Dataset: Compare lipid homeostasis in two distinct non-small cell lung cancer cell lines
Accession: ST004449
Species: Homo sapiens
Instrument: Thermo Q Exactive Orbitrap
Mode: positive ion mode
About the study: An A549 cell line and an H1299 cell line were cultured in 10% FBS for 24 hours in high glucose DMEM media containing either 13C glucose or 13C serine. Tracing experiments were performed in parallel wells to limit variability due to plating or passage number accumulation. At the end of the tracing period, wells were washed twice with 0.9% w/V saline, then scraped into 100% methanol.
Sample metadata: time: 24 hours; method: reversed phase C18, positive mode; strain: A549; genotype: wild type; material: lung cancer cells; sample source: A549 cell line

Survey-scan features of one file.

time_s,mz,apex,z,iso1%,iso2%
644,836.6358,4.4e5,-,-,-
644,784.5480,3.1e5,-,-,-
644,914.6993,2.6e5,-,-,-
644,785.5443,2.5e5,-,-,-
644,724.4880,2.4e5,-,-,-
645,663.6384,1.2e6,1,59,-
645,702.5033,8.2e5,-,-,-
645,768.7065,6.3e5,-,-,-
645,614.5614,6.0e5,1,50,-
645,479.4810,5.6e5,1,39,-
645,612.5554,5.4e5,-,-,-
645,1263.8290,4.5e5,1,79,-
645,613.5572,4.3e5,-,-,-
645,962.6116,4.3e5,-,-,-
645,982.5131,3.8e5,2,94,-
645,671.2805,3.1e5,-,-,-
645,848.5831,2.9e5,-,-,-
645,609.5455,2.9e5,-,-,-
645,672.2839,2.8e5,-,-,-
645,850.5931,2.8e5,-,-,-
645,601.5182,2.1e6,1,44,-
645,657.2335,2.0e6,1,26,-
645,862.5398,1.7e6,1,46,39
645,604.5283,1.6e6,-,-,-
645,705.5907,1.3e6,1,48,17
645,606.5355,8.6e5,1,49,-
645,883.5296,8.3e5,-,-,-
645,872.5741,8.0e5,1,46,76
645,859.5286,6.9e5,1,51,-
645,742.6562,6.7e5,1,51,-
645,388.3540,6.6e5,-,-,-
645,610.5493,5.6e5,-,-,-
645,868.5609,5.1e5,1,76,-
645,840.5577,4.9e5,1,41,-
645,752.5214,4.4e5,-,-,-
645,680.3113,4.2e5,-,-,-
645,861.5425,4.1e5,-,-,-
645,894.5556,3.4e5,-,-,-
645,669.2743,3.1e5,-,-,-
645,881.5129,2.8e5,-,-,-
645,755.5299,2.6e5,-,-,-
645,674.2903,2.5e5,-,-,-
645,604.6081,2.4e5,-,-,-
645,641.4779,2.4e5,-,-,-
645,666.5719,2.4e5,-,-,-
646,366.3720,1.7e6,1,32,-
646,884.5270,7.6e5,-,-,-
646,870.5672,7.0e5,1,64,-
646,589.3743,3.5e5,-,-,-
646,1285.8116,3.4e5,-,-,-
646,896.5661,3.4e5,-,-,-
646,905.5108,3.0e5,-,-,-
646,876.5865,2.9e5,-,-,-
646,893.5528,2.8e5,-,-,-
647,700.2289,3.1e6,1,30,-
647,788.5865,1.7e6,-,-,-
647,596.2446,1.1e6,-,-,-
647,642.5431,9.7e5,1,34,-
647,665.5969,7.8e5,1,52,-
647,793.5415,7.7e5,1,50,-
647,340.0037,5.7e5,-,-,-
647,644.5499,4.6e5,-,-,-
647,639.5338,4.2e5,-,-,-
647,924.5546,4.2e5,1,86,-
647,414.4295,4.1e5,-,-,-
647,239.2364,3.9e5,-,-,-
647,568.4694,3.9e5,-,-,-
647,796.5855,2.6e5,-,-,-
647,822.5613,2.6e5,-,-,-
647,641.3018,2.5e5,-,-,-
648,713.5978,3.2e6,1,39,40
648,733.5727,1.5e6,1,38,59
648,781.4982,1.0e6,1,49,43
648,776.5795,8.3e5,-,-,-
648,727.5541,7.8e5,1,48,-
648,717.6113,5.6e5,1,46,42
648,611.5374,4.2e5,-,-,-
648,641.5387,2.8e5,-,-,-
648,739.5943,2.8e5,-,-,-
648,883.7638,2.6e5,-,-,-
648,570.4026,2.5e5,-,-,-
648,403.1933,2.5e5,-,-,-
649,705.5686,1.9e6,1,53,-
649,729.5595,1.2e6,1,51,108
649,805.5434,9.9e5,1,74,-
649,600.5951,4.3e5,-,-,-
649,737.5848,4.0e5,-,-,-
649,779.5884,4.0e5,1,53,-
649,773.6620,2.4e5,-,-,-
650,577.5182,3.1e6,1,45,-
650,586.5483,2.7e6,-,-,-
650,587.5516,2.0e6,-,-,-
650,594.5751,1.9e6,1,35,-
650,585.5447,1.2e6,-,-,-
650,596.5816,7.3e5,1,44,-
650,755.5533,5.4e5,-,-,-
650,598.5885,5.0e5,1,43,-
650,602.6019,3.6e5,-,-,-
650,771.5135,3.5e5,-,-,-
650,790.5771,3.2e5,-,-,-
